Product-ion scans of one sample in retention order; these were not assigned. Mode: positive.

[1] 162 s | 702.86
[226.9511, 100] [90.9771, 20] [120.0033, 20] [158.9638, 19] [112.8959, 16]
[255.9777, 14] [96.9221, 12] [234.8935, 12] [245.9487, 11] [232.8959, 8]
[305.9597, 8] [216.9220, 7] [242.9252, 7] [106.9508, 6] [114.8929, 6]
[362.9253, 6] [98.9193, 6] [169.9852, 6] [122.9246, 5] [295.9314, 5]
[135.9767, 5] [80.9484, 4] [218.9188, 4]

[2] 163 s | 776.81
[112.8959, 100] [232.8960, 62] [96.9221, 57] [216.9225, 56] [114.8930, 43]
[242.9256, 41] [135.9768, 41] [226.9510, 38] [90.9771, 37] [120.0032, 35]
[185.9596, 31] [98.9193, 26] [158.9642, 25] [106.9508, 24] [80.9484, 22]
[261.9229, 22] [122.9249, 20] [255.9779, 15] [174.9374, 14] [311.9055, 13]
[272.9431, 13] [234.8932, 13] [169.9855, 12] [248.8704, 11] [251.8946, 7]
[295.9326, 6] [92.1063, 6] [201.9329, 6]

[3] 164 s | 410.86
[216.9223, 100] [169.9855, 94] [80.9483, 81] [98.9193, 37] [96.9221, 34]
[90.9771, 34] [206.8936, 25] [158.9639, 22] [120.0033, 18] [226.9509, 14]
[224.8638, 10] [285.9027, 9] [112.8960, 9] [227.9435, 7] [177.0244, 5]
[216.8335, 4] [148.9349, 4] [214.8358, 4]

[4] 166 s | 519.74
[190.0505, 100] [169.9856, 90] [206.0245, 58] [112.8959, 47] [285.9027, 17]
[154.0838, 15] [96.9222, 14] [287.8995, 12] [170.9695, 11] [114.8933, 10]
[345.0126, 10] [198.0168, 9] [170.0572, 8] [185.9592, 7] [191.0542, 6]
[227.9445, 6] [208.0213, 6] [176.0348, 5] [287.9375, 5] [286.8868, 4]
[213.9908, 4] [98.9195, 4]

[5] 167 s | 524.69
[190.0506, 100] [206.0245, 94] [169.9856, 29] [154.0837, 22] [112.8959, 17]
[185.9596, 15] [198.0165, 14] [114.8930, 13] [208.0213, 12] [170.0577, 11]
[313.9356, 11] [201.9332, 9] [96.9223, 8] [361.0019, 7] [376.9777, 7]
[287.8996, 7] [357.1115, 7] [207.0274, 6] [316.9821, 6] [248.0093, 6]
[220.0697, 6] [321.1440, 6] [184.0014, 6] [287.9373, 5] [191.0540, 5]
[213.9906, 5] [170.9696, 5] [289.8966, 5]

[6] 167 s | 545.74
[206.0245, 100] [190.0506, 89] [154.0837, 14] [208.0220, 9] [357.1121, 8]
[185.9597, 8] [207.0278, 7] [80.9482, 6] [192.0467, 5] [254.8233, 5]
[198.0175, 5] [170.0578, 5] [191.0529, 4] [220.0700, 4]

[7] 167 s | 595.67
[190.0506, 100] [206.0244, 81] [154.0837, 33] [365.1082, 18] [170.0579, 15]
[208.0215, 11] [185.9595, 11] [361.0022, 9] [213.9900, 7] [357.1128, 6]
[191.0541, 6] [169.9860, 5] [112.8960, 5] [132.1020, 5] [248.0092, 5]
[192.0466, 4]

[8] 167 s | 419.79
[190.0506, 100] [154.0836, 47] [185.9595, 39] [361.0016, 34] [169.9856, 31]
[206.0244, 30] [170.0582, 22] [186.9437, 19] [176.0353, 14] [214.0086, 14]
[192.0474, 13] [213.9881, 13] [148.0038, 13] [112.8959, 12] [132.1019, 12]
[361.9839, 8] [170.9697, 8] [191.0535, 7] [208.0229, 6] [212.0082, 6]
[76.0401, 5] [198.0179, 5] [170.0429, 5] [245.9544, 4] [271.9650, 4]
[227.9812, 4] [96.9224, 4] [321.9936, 4]

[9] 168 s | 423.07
[190.0505, 100] [365.1047, 59] [80.9484, 15] [212.0071, 12] [366.1081, 9]
[154.0835, 8] [191.0541, 5] [130.9772, 4]

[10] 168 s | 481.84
[190.0506, 100] [365.1055, 35] [206.0244, 10] [154.0836, 10] [212.0075, 9]
[248.0086, 6] [213.9900, 5] [191.0535, 5] [140.0435, 5] [140.0678, 4]
[190.0265, 4]

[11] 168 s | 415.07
[190.0506, 100] [132.1019, 26] [357.1117, 13] [154.0836, 8] [206.0244, 8]
[190.0262, 7] [191.0539, 6]

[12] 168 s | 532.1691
[190.0505, 100] [206.0246, 19] [190.0258, 17] [357.1120, 11] [154.0835, 9]
[379.0686, 5] [132.1018, 5] [191.0538, 5]

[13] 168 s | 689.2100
[689.2097, 100] [190.0505, 82] [206.0246, 81] [154.0838, 33] [170.0574, 15]
[132.1018, 12] [208.0221, 7] [285.1773, 7] [321.1451, 6] [389.0338, 6]
[191.0537, 6] [357.1120, 5]

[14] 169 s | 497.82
[190.0506, 100] [206.0245, 69] [154.0836, 50] [227.9811, 18] [198.0170, 16]
[190.0258, 15] [132.1018, 12] [212.0073, 10] [176.0352, 10] [403.0225, 8]
[321.1440, 8] [169.9856, 8] [365.1057, 7] [345.0149, 6] [191.0535, 6]
[170.0575, 5] [220.0701, 5] [206.0009, 5] [208.0220, 4] [207.0280, 4]
[155.0872, 4]

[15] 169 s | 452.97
[190.0505, 100] [154.0836, 50] [132.1019, 22] [190.0257, 20] [212.0071, 20]
[206.0246, 19] [176.0349, 12] [285.1779, 11] [170.0577, 10] [220.0700, 7]
[118.0612, 7] [359.0036, 6] [168.0686, 5] [169.9856, 5] [347.0942, 4]

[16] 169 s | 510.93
[190.0506, 100] [154.0835, 34] [190.0253, 27] [206.0244, 21] [169.9856, 21]
[212.0074, 18] [168.0436, 14] [170.0574, 9] [132.1017, 9] [359.0021, 8]
[285.1769, 6] [176.0354, 5] [365.1069, 5]

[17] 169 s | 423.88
[365.1045, 100] [190.0504, 95] [212.0071, 37] [190.0253, 23] [154.0834, 14]
[132.1017, 13] [366.1081, 13] [80.9483, 13] [198.0166, 10] [162.1121, 8]
[387.0358, 7] [213.9895, 6] [176.0347, 6] [140.0679, 6] [206.0243, 5]
[82.9453, 5] [191.0537, 5] [389.0348, 4] [351.0423, 4] [269.9653, 4]

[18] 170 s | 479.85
[190.0506, 100] [365.1050, 65] [212.0073, 38] [206.0245, 33] [154.0837, 21]
[206.0002, 17] [190.0255, 16] [361.9866, 12] [248.0091, 12] [185.9595, 11]
[214.0081, 11] [186.9442, 9] [361.0008, 9] [387.0354, 8] [176.0358, 8]
[170.9702, 7] [405.0175, 7] [331.9836, 6] [169.9863, 6] [213.9904, 6]
[198.0182, 6] [170.0580, 5] [132.1024, 5]

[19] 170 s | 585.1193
[190.0506, 100] [206.0244, 71] [527.1587, 51] [154.0838, 49] [190.0257, 23]
[132.1015, 21] [227.9819, 14] [212.0081, 12] [528.1629, 11] [361.0020, 11]
[206.0013, 10] [170.0584, 9] [185.9605, 9] [403.0258, 5] [191.0536, 5]
[198.0171, 5] [169.9857, 4] [207.0272, 4] [92.1001, 4] [285.1799, 4]
[118.0614, 4]

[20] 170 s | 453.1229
[453.1207, 100] [347.0942, 44] [291.0680, 44] [190.0506, 32] [190.0254, 13]
[212.0073, 10] [129.0158, 9] [154.0836, 9] [348.0977, 7] [206.0246, 6]
[132.1019, 6] [185.0421, 6] [292.0716, 5] [176.0349, 4] [118.0609, 3]
[359.0019, 3] [359.9864, 2] [169.9852, 2] [205.9994, 2] [170.0580, 2]
[185.9596, 2]

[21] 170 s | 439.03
[190.0507, 100] [206.0245, 49] [190.0255, 38] [227.9811, 36] [96.9221, 31]
[212.0073, 26] [403.0229, 24] [154.0837, 23] [205.9997, 16] [169.9855, 15]
[176.0355, 14] [132.1017, 14] [198.0167, 14] [170.9697, 12] [214.0067, 11]
[271.9640, 5] [191.0538, 5] [168.0436, 5] [365.1047, 5] [343.9745, 5]
[140.0681, 5] [263.9886, 4] [118.0613, 4] [146.1172, 4] [140.0431, 4]

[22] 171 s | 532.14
[475.1028, 100] [190.0507, 95] [190.0253, 43] [206.0248, 19] [379.0715, 12]
[212.0074, 10] [401.0258, 8] [154.0836, 6] [191.0541, 6] [357.1115, 6]
[172.9998, 5] [176.0353, 4]

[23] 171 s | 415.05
[190.0507, 100] [190.0254, 44] [132.1019, 16] [212.0074, 11] [169.9855, 9]
[357.1099, 8] [206.0246, 8] [170.9693, 7] [191.0539, 6] [379.0696, 6]
[154.0837, 5] [227.9812, 4] [176.0356, 4]

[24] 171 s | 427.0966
[190.0506, 100] [132.1018, 84] [212.0070, 39] [190.0256, 36] [177.0326, 31]
[298.0523, 30] [130.0500, 29] [176.0347, 27] [132.0766, 26] [231.0429, 25]
[206.0242, 24] [169.9852, 21] [170.9699, 18] [213.9883, 17] [154.0581, 13]
[179.0047, 12] [162.1121, 12] [192.0091, 12] [198.0166, 12] [235.0192, 12]
[227.9814, 11] [80.9485, 11] [164.9201, 9] [185.9594, 9] [366.1102, 9]
[136.0479, 8] [172.9989, 5] [96.9221, 5]

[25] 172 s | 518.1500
[190.0506, 100] [176.0349, 76] [206.0248, 27] [212.0070, 27] [190.0259, 26]
[169.9856, 18] [365.1033, 17] [170.9695, 10] [191.0538, 5] [387.0382, 4]
[154.0836, 4]

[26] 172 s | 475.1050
[475.1027, 100] [445.0921, 18] [190.0507, 5] [413.1018, 3] [446.0940, 3]
[104.9926, 2] [313.0503, 2] [283.0393, 2] [206.0243, 1] [267.0448, 1]
[251.0499, 1] [176.0347, 1] [207.0239, 1] [190.0255, 1] [369.0770, 1]
[212.0081, 1] [150.9978, 1] [116.9922, 1]

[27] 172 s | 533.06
[475.1026, 100] [476.1064, 18] [190.0506, 18] [190.0257, 6]

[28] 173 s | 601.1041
[453.1206, 100] [475.1026, 56] [454.1243, 21] [190.0506, 17] [476.1061, 11]
[347.0940, 9] [541.1738, 9] [169.9855, 8] [170.9694, 8] [291.0672, 8]
[154.0526, 8] [206.0239, 7] [542.1749, 4]

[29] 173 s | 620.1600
[190.0504, 100] [190.0253, 55] [453.1213, 11] [475.1022, 10] [172.9989, 7]
[206.0243, 6] [191.0534, 5]

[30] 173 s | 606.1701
[453.1208, 100] [491.0763, 44] [475.1030, 38] [176.0351, 33] [190.0507, 21]
[454.1238, 18] [206.0247, 12] [347.0934, 9] [154.0835, 8] [291.0666, 8]
[338.0382, 7] [252.0782, 6] [197.9808, 4] [282.0127, 4]

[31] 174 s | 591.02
[475.1028, 100] [162.0758, 23] [190.0506, 21] [476.1061, 20] [252.0765, 13]
[206.0249, 8] [268.0509, 6] [274.0592, 6] [453.1203, 6] [197.9811, 5]
[212.0075, 4]

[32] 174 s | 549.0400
[491.0764, 100] [475.1028, 48] [252.0775, 45] [118.0613, 39] [190.0506, 35]
[197.9805, 30] [492.0782, 19] [206.0242, 17] [274.0589, 14] [268.0508, 9]
[476.1051, 9] [212.0072, 7] [212.0895, 7] [116.0706, 5] [120.0657, 5]
[169.9854, 4]

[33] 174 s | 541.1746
[541.1732, 100] [509.1469, 39] [190.0506, 11] [274.0594, 8] [510.1508, 8]
[252.0774, 7] [197.9808, 6] [347.0949, 4] [379.1198, 4] [523.1627, 3]
[206.0244, 2] [365.1050, 2] [190.0251, 2] [204.0412, 2] [268.0515, 2]
[212.0075, 2] [212.0893, 2]

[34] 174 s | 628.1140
[453.1207, 100] [197.9805, 28] [252.0771, 21] [454.1246, 20] [475.1028, 16]
[190.0504, 12] [347.0953, 11] [291.0688, 9] [206.0248, 7] [274.0588, 6]
[268.0518, 5]

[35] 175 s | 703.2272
[252.0774, 100] [274.0589, 70] [703.2256, 66] [190.0505, 28] [475.1020, 19]
[268.0510, 16] [214.9860, 14] [206.0244, 14] [527.1590, 12] [671.2012, 12]
[208.0877, 11] [149.0141, 9] [453.1214, 8] [186.1056, 7] [197.9805, 7]
[204.0414, 5] [672.1993, 4] [541.1736, 4] [92.1061, 4] [253.0783, 4]

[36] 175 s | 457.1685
[184.0900, 100] [310.1148, 97] [326.1097, 61] [190.0506, 34] [274.0594, 23]
[252.0774, 21] [185.0974, 20] [311.1179, 18] [398.0951, 15] [339.0216, 14]
[230.0949, 12] [327.1115, 12] [354.1052, 12] [370.0985, 9] [251.0414, 8]
[190.0253, 8] [58.0658, 8] [186.1056, 7] [197.9800, 7] [199.1131, 7]
[268.0521, 7] [169.9858, 7] [170.9697, 6] [228.0800, 4]

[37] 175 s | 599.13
[541.1734, 100] [252.0774, 69] [542.1771, 24] [453.1211, 21] [475.1019, 20]
[274.0588, 15] [190.0507, 15] [268.0509, 11] [230.0954, 8] [204.0409, 8]
[525.1269, 7] [253.0803, 7] [168.0436, 7] [509.1483, 7] [197.9798, 7]
[186.1051, 7] [206.0244, 6] [149.0140, 6] [466.0561, 6] [208.0880, 6]
[165.0093, 5]

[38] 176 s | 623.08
[252.0773, 100] [218.0567, 30] [190.0504, 18] [230.0945, 18] [186.1059, 18]
[204.0416, 16] [268.0505, 15] [253.0806, 14] [197.9805, 14] [475.1010, 14]
[274.0599, 14] [196.0751, 9] [208.0878, 9] [234.0302, 7] [136.0619, 6]
[165.0092, 6] [182.0590, 6] [138.0549, 4]

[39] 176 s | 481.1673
[252.0773, 100] [186.1058, 43] [253.0804, 12] [149.0144, 7] [208.0875, 7]
[218.0567, 6] [204.0413, 6] [165.0091, 5] [230.0959, 4] [190.0505, 4]

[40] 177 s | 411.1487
[230.0954, 100] [186.1057, 34] [196.0748, 15] [231.0985, 12] [127.0323, 6]
[60.0815, 5] [215.1022, 5]

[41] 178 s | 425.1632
[230.0954, 100] [186.1057, 38] [231.0983, 12] [127.0323, 7] [196.0748, 7]
[60.0815, 5]

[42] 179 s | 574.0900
[136.0617, 100] [428.0359, 24] [97.0288, 17] [218.0566, 16] [348.0698, 12]
[232.0824, 8] [196.0748, 7] [137.0662, 5]

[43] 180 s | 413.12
[218.0568, 100] [240.0400, 21] [196.0750, 18] [201.0304, 13] [169.9858, 11]
[168.0681, 9] [176.1279, 7] [219.0591, 6] [70.0658, 5] [182.0594, 5]
[190.0507, 4] [112.0510, 4]

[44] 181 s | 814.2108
[190.0506, 100] [218.0561, 49] [206.0240, 45] [234.0301, 12] [168.0677, 12]
[541.1123, 11] [505.0992, 10] [176.0347, 8] [444.3841, 7] [199.0940, 6]
[411.9549, 6] [133.9704, 6] [235.8880, 6] [140.0703, 6] [196.0749, 5]

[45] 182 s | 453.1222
[453.1207, 100] [347.0944, 43] [291.0681, 42] [190.0505, 16] [129.0159, 9]
[185.0419, 7] [169.9856, 6] [348.0979, 6] [176.0352, 6] [218.0567, 6]
[219.0347, 6] [292.0712, 4] [197.9810, 4] [185.9601, 3] [174.0136, 3]
[240.0405, 3] [97.0290, 2] [190.0253, 2] [85.0290, 2] [212.0079, 2]

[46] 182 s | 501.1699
[501.1682, 100] [190.0507, 43] [429.1482, 15] [206.0244, 13] [298.0886, 13]
[252.0777, 12] [169.9857, 11] [218.0570, 9] [219.0355, 8] [176.0349, 7]
[136.0616, 5] [126.0551, 5] [234.0329, 5] [226.0683, 5] [168.0679, 5]
[430.1519, 4] [174.0140, 4] [198.0169, 4] [190.0250, 4] [191.0536, 4]
[244.0792, 4] [197.9814, 3] [212.0071, 3] [325.0366, 3] [240.0399, 2]
[180.8950, 2] [164.9208, 2] [365.1048, 2]

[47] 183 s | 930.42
[930.4166, 100] [190.0506, 24] [206.0249, 15] [218.0572, 10] [252.0779, 8]
[138.0547, 7] [204.0869, 7] [534.2430, 7] [597.2661, 6] [302.1339, 4]
[169.9855, 3] [234.0315, 3] [190.0251, 2] [719.2980, 2] [702.3509, 2]
[262.1399, 2] [598.2598, 2] [567.5540, 2] [599.7796, 2] [168.0647, 2]
[421.0506, 2] [213.0859, 2] [235.0088, 2] [545.9386, 2] [501.0712, 2]
[385.1854, 2] [176.0350, 2] [192.0500, 1]

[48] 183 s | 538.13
[190.0506, 100] [218.0568, 42] [365.1062, 29] [169.9851, 19] [206.0243, 17]
[252.0774, 17] [306.0569, 15] [219.0349, 13] [190.0251, 11] [176.0349, 6]
[185.9598, 6] [334.0523, 5] [231.0438, 5] [188.0911, 5] [240.0397, 5]
[266.0930, 4]

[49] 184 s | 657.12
[190.0505, 100] [206.0244, 33] [218.0578, 31] [252.0773, 16] [234.0317, 15]
[169.9858, 14] [384.0267, 13] [92.0996, 9] [528.0753, 7] [219.0351, 6]
[541.1795, 6] [81.0343, 5] [657.1242, 5] [266.0932, 5] [365.1056, 5]
[520.7302, 5] [176.0359, 4] [241.1238, 4]

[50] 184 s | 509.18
[190.0505, 100] [218.0569, 44] [169.9857, 36] [206.0251, 19] [219.0349, 18]
[252.0769, 15] [240.0387, 14] [185.9598, 14] [190.0251, 14] [184.0725, 11]
[136.0618, 9] [176.0356, 6] [197.9806, 6] [168.0433, 6] [198.0174, 5]
[234.0329, 5] [212.0080, 5]

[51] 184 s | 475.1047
[475.1023, 100] [190.0505, 48] [169.9857, 19] [206.0243, 18] [174.0133, 16]
[445.0930, 14] [136.0616, 14] [176.0352, 13] [218.0563, 11] [112.0507, 10]
[325.0381, 8] [197.9806, 8] [185.9595, 8] [219.0342, 8] [198.0167, 6]
[190.0249, 5] [204.0409, 3] [212.0072, 3] [234.0334, 3] [132.1015, 2]
[446.0959, 2] [177.0251, 2] [191.0546, 2] [112.8962, 2] [216.0889, 2]
[164.9197, 2] [227.9801, 2] [170.9687, 2]

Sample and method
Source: Theonella swinhoei
MS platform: Q Exactive
Preparation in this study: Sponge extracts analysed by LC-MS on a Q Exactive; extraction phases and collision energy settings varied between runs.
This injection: material: sponge tissue
Title: Theonella swinhoei (white chemotype)
